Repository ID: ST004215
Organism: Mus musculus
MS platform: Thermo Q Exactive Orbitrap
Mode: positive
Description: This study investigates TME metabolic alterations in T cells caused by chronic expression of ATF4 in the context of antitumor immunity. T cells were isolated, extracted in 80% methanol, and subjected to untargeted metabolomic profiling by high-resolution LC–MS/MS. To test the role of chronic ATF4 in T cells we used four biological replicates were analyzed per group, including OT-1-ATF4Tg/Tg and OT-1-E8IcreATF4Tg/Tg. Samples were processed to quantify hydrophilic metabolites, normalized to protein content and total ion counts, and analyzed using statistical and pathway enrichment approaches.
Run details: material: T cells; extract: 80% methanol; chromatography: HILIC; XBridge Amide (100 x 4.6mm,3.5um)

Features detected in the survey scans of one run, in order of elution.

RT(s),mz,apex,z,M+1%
98,138.0911,2.3e5,1,11
98,89.0708,1.2e5,-,-
98,118.0816,1.1e5,-,-
98,183.1126,1.0e5,-,-
98,202.1546,9.9e4,-,-
98,155.1177,8.9e4,-,-
98,188.1754,6.4e4,-,-
98,181.1080,6.2e4,-,-
98,144.0803,5.9e4,-,-
98,152.0705,5.7e4,-,-
98,195.1490,4.6e4,-,-
98,212.1390,4.3e4,-,-
98,200.1754,4.2e4,-,-
98,136.0865,3.2e4,-,-
98,177.1383,3.1e4,-,-
98,163.1228,3.0e4,-,-
98,148.0868,3.0e4,-,-
98,178.0972,2.6e4,-,-
98,183.0913,2.0e4,-,-
100,129.1022,4.2e5,1,8
100,132.1084,1.3e5,-,-
100,121.0646,1.3e5,-,-
100,153.1020,1.1e5,-,-
100,207.1124,9.8e4,-,-
100,132.1177,7.5e4,-,-
100,118.0896,6.0e4,-,-
100,149.0709,5.1e4,-,-
100,132.1131,4.7e4,-,-
100,122.0635,4.6e4,-,-
100,166.0932,4.6e4,-,-
100,189.1019,3.2e4,-,-
100,210.1233,2.7e4,-,-
100,193.0969,2.6e4,-,-
100,201.1018,2.5e4,-,-
101,123.0790,5.6e4,-,-
101,112.1120,2.9e4,-,-
103,132.0967,3.4e5,-,-
103,118.0817,8.3e4,-,-
103,212.9953,2.5e4,-,-
103,133.0789,2.2e4,-,-
